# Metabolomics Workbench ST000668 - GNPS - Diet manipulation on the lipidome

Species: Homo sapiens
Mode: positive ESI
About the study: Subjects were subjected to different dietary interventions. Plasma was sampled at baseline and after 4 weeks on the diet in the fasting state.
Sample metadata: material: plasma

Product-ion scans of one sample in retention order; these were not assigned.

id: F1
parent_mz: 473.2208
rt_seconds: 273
m/z	Int. [%]
147.0201	15
147.1169	8
149.0224	18
165.0296	17
303.3063	12
321.3144	13
338.3410	100
361.0972	12
391.2826	27
394.2964	18
396.3916	8
413.2601	7
417.1558	79
435.3407	14
436.3071	27
436.3379	42
451.3748	34
473.2180	37
END

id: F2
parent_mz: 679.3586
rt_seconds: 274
m/z	Int. [%]
59.0622	6
184.0719	76
338.3403	8
417.1534	12
436.3400	5
451.3737	4
473.2154	4
509.1848	9
565.2485	7
621.3060	53
638.3374	7
673.5215	100
679.3593	26
END

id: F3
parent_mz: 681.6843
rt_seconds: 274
m/z	Int. [%]
184.0727	11
344.3488	100
621.3054	24
673.5234	37
679.3601	14
681.6772	30
END

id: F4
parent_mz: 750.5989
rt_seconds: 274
m/z	Int. [%]
344.3485	100
413.2640	54
621.3059	15
673.5232	20
679.3568	7
681.6782	22
750.5962	9
END

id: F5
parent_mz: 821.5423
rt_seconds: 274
m/z	Int. [%]
344.3476	67
350.1689	10
413.2639	100
568.3367	5
621.3069	13
673.5241	21
679.3564	9
681.6770	21
750.5947	12
786.4991	13
821.5403	13
END

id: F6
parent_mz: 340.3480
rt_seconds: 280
m/z	Int. [%]
303.3035	9
321.3135	14
338.3408	100
END

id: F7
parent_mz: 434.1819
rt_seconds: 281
m/z	Int. [%]
147.1161	5
321.3140	6
338.3413	40
340.3537	9
360.3230	45
417.1585	100
END

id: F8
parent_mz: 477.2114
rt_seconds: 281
m/z	Int. [%]
223.0516	5
229.0018	4
271.2061	4
279.1132	7
335.1769	12
338.3408	19
340.3553	4
360.3228	19
361.0951	10
417.1578	100
END

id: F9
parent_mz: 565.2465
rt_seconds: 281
m/z	Int. [%]
215.1425	7
223.0510	13
271.2057	10
279.1132	12
305.0328	6
335.1770	16
338.3409	14
340.3577	4
360.3208	15
361.0963	14
417.1574	100
509.1837	10
565.2442	17
END

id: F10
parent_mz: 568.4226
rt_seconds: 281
m/z	Int. [%]
215.1411	5
223.0511	14
271.2034	7
279.1125	19
305.0346	7
335.1775	19
338.3422	11
360.3220	16
361.0968	13
417.1571	100
453.1179	7
477.2173	6
509.1798	21
565.2445	32
568.4243	18
END

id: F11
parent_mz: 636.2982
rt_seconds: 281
m/z	Int. [%]
223.0531	15
271.2045	12
279.1148	13
305.0349	7
335.1772	13
338.3389	13
360.3224	11
361.0941	16
417.1588	100
453.1234	8
476.3604	5
477.2191	8
509.1853	27
565.2468	34
568.4216	23
END

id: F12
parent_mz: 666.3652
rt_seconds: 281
m/z	Int. [%]
509.1840	7
565.2479	6
621.3090	85
643.2907	53
666.3658	100
END

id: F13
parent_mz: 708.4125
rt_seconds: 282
m/z	Int. [%]
88.1136	19
321.3144	1
338.3407	11
509.1815	2
565.2477	1
621.3071	15
643.2893	2
666.3654	10
675.5286	1
675.6718	4
708.4122	100
END

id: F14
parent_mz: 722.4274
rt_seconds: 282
m/z	Int. [%]
102.1283	12
621.3066	15
666.3644	5
708.4116	100
722.4274	43
END

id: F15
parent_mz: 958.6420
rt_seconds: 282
m/z	Int. [%]
509.1838	7
565.2460	10
621.3075	100
708.4120	14
722.4263	9
958.6403	66
END

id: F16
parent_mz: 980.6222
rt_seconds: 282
m/z	Int. [%]
509.1834	11
565.2457	12
621.3080	100
643.2896	75
958.6403	27
980.6235	32
END

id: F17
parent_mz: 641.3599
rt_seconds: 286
m/z	Int. [%]
223.0510	4
453.1215	5
509.1837	9
511.1888	8
512.1926	11
567.2505	4
568.2545	11
621.3089	10
623.3137	5
624.3181	100
END

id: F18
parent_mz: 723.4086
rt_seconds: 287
m/z	Int. [%]
102.1281	17
510.1870	5
511.1891	10
512.1913	15
567.2518	5
568.2540	13
621.3088	8
622.3101	40
623.3102	5
624.3168	100
641.3419	13
END

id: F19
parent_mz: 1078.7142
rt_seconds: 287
m/z	Int. [%]
621.3071	30
622.3109	35
624.3174	22
638.3345	12
723.4294	100
END

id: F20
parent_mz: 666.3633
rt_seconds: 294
m/z	Int. [%]
453.1221	5
509.1844	15
565.2467	8
621.3088	98
666.3662	100
END

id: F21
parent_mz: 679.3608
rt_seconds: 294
m/z	Int. [%]
59.0631	8
509.1841	2
565.2454	1
621.3082	17
666.3660	11
679.3613	100
END

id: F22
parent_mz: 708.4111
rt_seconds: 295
m/z	Int. [%]
88.1136	14
679.3617	18
708.4124	100
END

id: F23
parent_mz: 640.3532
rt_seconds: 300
m/z	Int. [%]
223.0509	5
279.1134	5
335.1768	5
453.1215	8
509.1833	26
511.1898	9
565.2459	18
567.2518	8
621.3086	100
623.3150	67
END

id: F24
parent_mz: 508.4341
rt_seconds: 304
m/z	Int. [%]
59.0612	3
118.1240	14
125.0590	5
165.0544	6
165.0903	4
167.0655	7
177.0882	4
347.2574	3
399.3790	18
445.3733	31
463.3528	8
463.3818	62
508.4361	100
END

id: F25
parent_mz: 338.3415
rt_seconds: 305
m/z	Int. [%]
121.0223	4
149.0227	100
167.0284	9
177.0052	20
177.0411	26
195.0176	26
195.0260	9
195.0533	21
209.0812	16
219.0551	49
237.0633	7
237.1021	8
274.9931	7
279.0889	42
END

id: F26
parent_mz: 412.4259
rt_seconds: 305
m/z	Int. [%]
59.0624	5
149.0237	6
195.0181	4
219.0566	9
279.0946	6
284.2949	11
338.3413	11
354.3707	100
END

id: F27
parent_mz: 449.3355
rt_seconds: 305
m/z	Int. [%]
59.0625	100
139.0721	7
149.0218	9
153.0513	4
279.0903	7
284.2972	11
307.2970	7
338.3435	7
354.3712	93
419.3155	8
427.3474	6
445.3671	21
449.3331	10
END

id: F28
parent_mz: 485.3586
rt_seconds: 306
m/z	Int. [%]
156.1390	6
174.1481	16
279.0919	6
284.2902	6
325.3096	19
338.3442	4
354.3707	61
419.3101	7
445.3598	18
449.3297	10
458.4178	100
485.3555	53
END

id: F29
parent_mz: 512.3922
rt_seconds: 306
m/z	Int. [%]
125.0573	4
174.1479	15
284.2979	8
325.3087	24
354.3715	57
363.1692	6
440.4079	5
445.3719	23
449.3348	19
458.4162	100
475.2931	5
485.3580	98
492.4027	18
512.3873	6
END

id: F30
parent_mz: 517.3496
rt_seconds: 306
m/z	Int. [%]
174.1480	11
325.3093	18
354.3706	82
375.3238	7
407.3694	8
413.2840	5
419.3096	6
419.3458	5
435.3471	9
445.3632	12
449.3352	7
449.3674	6
458.3515	4
458.4170	100
485.3595	90
492.4053	5
512.4071	15
517.3492	31
END

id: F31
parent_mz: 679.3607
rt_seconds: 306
m/z	Int. [%]
59.0621	73
284.2929	7
325.3058	15
338.3424	7
354.3692	41
379.3549	7
425.3250	8
435.3379	9
445.3594	7
445.3703	14
449.4063	10
458.4192	82
475.2947	6
485.3542	60
492.3943	24
512.3932	5
517.3483	67
679.3581	100
END

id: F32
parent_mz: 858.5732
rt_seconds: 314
m/z	Int. [%]
514.4558	29
638.4482	41
697.5219	100
858.5683	24
END

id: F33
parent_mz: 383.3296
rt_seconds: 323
m/z	Int. [%]
352.3568	100
366.3705	10
383.3287	24
END

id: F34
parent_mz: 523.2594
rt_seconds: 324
m/z	Int. [%]
149.0226	10
159.0793	12
165.0920	4
301.1413	5
352.3568	45
366.3743	9
383.3277	19
413.2633	100
447.3452	16
523.2613	23
END

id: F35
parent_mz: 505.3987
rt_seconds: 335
m/z	Int. [%]
59.0619	100
395.3166	7
472.4391	11
END

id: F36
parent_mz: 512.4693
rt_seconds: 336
m/z	Int. [%]
59.0646	1
60.0830	4
85.0313	7
453.3937	4
472.3596	19
472.3922	6
472.4388	21
505.3089	4
505.3390	3
505.3755	4
505.3992	18
505.4437	3
512.4642	100
END

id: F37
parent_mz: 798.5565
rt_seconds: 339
m/z	Int. [%]
184.0729	36
391.2835	10
566.4872	4
690.4811	8
701.5546	57
721.5797	24
749.5524	27
774.5602	100
798.5595	46
END

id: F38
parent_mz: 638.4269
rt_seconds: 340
m/z	Int. [%]
88.1126	10
327.0767	9
383.1405	21
439.2025	64
440.8860	5
495.2648	52
499.2556	13
551.3260	100
568.3469	11
621.2881	5
621.3080	8
638.4297	20
END

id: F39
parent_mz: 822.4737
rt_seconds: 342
m/z	Int. [%]
780.5506	28
807.5097	100
822.4807	50
END

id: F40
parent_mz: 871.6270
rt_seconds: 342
m/z	Int. [%]
88.1129	13
643.4675	4
754.5315	4
767.4550	4
780.5511	22
807.5079	90
808.5833	11
822.4767	100
826.5342	29
826.5912	9
871.6243	75
END

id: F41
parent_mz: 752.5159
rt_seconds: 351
m/z	Int. [%]
184.0729	21
730.5359	100
752.5164	28
END

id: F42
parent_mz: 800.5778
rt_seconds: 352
m/z	Int. [%]
184.0721	9
569.4536	12
693.4421	12
730.5342	100
752.5158	83
800.5781	21
END

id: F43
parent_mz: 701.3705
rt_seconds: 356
m/z	Int. [%]
184.0729	100
594.4807	63
END

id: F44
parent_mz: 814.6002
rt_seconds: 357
m/z	Int. [%]
184.0729	44
756.5494	27
780.5507	100
814.6053	6
END

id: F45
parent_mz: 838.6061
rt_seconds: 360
m/z	Int. [%]
184.0730	32
780.5523	100
806.5671	61
838.6044	21
END

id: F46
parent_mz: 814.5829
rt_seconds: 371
m/z	Int. [%]
184.0732	53
729.5892	100
756.5517	95
806.5662	4
814.5817	61
END

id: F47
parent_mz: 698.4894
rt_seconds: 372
m/z	Int. [%]
119.0855	25
656.1647	4
681.4711	100
698.4971	45
END

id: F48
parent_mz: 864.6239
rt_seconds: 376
m/z	Int. [%]
184.0730	14
806.5682	100
832.5833	33
864.6206	16
END

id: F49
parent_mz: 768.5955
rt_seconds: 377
m/z	Int. [%]
579.5319	100
751.5464	14
END

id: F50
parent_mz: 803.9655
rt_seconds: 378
m/z	Int. [%]
184.0724	70
185.0761	7
385.2717	6
579.5312	82
583.5432	6
621.4837	26
745.4735	22
772.5720	100
782.5660	62
783.5690	67
784.5713	20
END

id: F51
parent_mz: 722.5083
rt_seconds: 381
m/z	Int. [%]
117.0697	5
359.2592	46
364.2584	100
722.5008	50
END

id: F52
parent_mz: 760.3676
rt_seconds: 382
m/z	Int. [%]
184.0727	100
185.0755	33
186.0773	15
758.1380	7
758.5641	4
END

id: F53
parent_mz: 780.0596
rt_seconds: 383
m/z	Int. [%]
184.0725	56
185.0755	7
579.5307	6
580.5337	24
597.4828	12
624.5027	25
721.4728	17
758.5649	34
759.5684	54
760.5728	100
765.5421	38
END

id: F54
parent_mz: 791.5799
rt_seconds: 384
m/z	Int. [%]
184.0722	26
650.5197	11
758.5623	17
759.5715	7
782.5641	14
783.5675	15
784.5741	100
END

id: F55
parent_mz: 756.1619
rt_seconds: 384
m/z	Int. [%]
184.0729	74
717.5876	100
END

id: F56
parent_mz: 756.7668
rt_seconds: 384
m/z	Int. [%]
184.0729	50
717.5871	100
END

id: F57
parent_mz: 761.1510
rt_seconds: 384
m/z	Int. [%]
184.0728	100
185.0757	29
186.0771	15
717.5864	27
756.5505	23
END

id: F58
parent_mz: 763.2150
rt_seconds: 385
m/z	Int. [%]
184.0709	62
185.0751	26
186.0768	28
187.0801	7
761.5718	100
END

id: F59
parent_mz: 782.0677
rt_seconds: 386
m/z	Int. [%]
184.0722	100
762.5740	8
780.0564	11
END

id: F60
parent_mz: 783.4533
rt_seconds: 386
m/z	Int. [%]
184.0722	100
185.0751	21
781.0579	7
END

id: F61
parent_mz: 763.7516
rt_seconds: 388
m/z	Int. [%]
184.0722	16
185.0755	7
186.0770	8
359.2565	17
361.2734	7
388.2574	4
390.2754	10
579.5302	8
607.5067	11
623.4977	8
748.5239	100
END

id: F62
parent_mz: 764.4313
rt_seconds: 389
m/z	Int. [%]
184.0723	15
186.0768	4
579.5304	100
623.4990	80
748.5224	31
END

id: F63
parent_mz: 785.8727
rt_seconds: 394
m/z	Int. [%]
124.9997	5
184.0727	100
185.0755	31
783.0722	12
END

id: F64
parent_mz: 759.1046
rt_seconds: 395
m/z	Int. [%]
124.9999	8
184.0727	100
184.9600	4
185.0754	20
757.1387	7
END

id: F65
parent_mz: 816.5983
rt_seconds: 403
m/z	Int. [%]
184.0726	37
758.5655	37
792.5856	100
816.5875	81
END

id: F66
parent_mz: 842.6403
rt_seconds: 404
m/z	Int. [%]
184.0720	22
758.5635	24
784.5809	100
792.5850	15
816.5854	53
842.6300	25
END

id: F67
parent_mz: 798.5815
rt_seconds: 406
m/z	Int. [%]
184.0727	44
772.5812	91
798.5901	100
END

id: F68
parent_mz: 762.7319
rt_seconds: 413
m/z	Int. [%]
184.0727	100
185.0757	43
186.0772	20
577.5183	8
718.5480	8
760.1464	9
END

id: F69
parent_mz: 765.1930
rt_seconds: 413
m/z	Int. [%]
184.0726	57
185.0755	20
186.0769	9
762.5874	100
END

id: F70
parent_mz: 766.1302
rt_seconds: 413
m/z	Int. [%]
184.0727	100
762.5872	85
764.5923	12
END

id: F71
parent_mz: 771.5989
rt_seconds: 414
m/z	Int. [%]
184.0727	47
185.0754	4
760.5812	19
761.5842	3
768.5862	78
771.6041	100
END

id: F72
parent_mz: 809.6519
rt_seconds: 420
m/z	Int. [%]
184.0729	47
786.5967	6
809.6443	100
END

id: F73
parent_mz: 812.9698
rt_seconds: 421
m/z	Int. [%]
184.0723	100
185.0753	24
186.0768	8
809.6460	9
809.9980	5
810.5956	5
END

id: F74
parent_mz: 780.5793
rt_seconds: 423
m/z	Int. [%]
184.0724	63
748.5809	100
780.5837	68
END
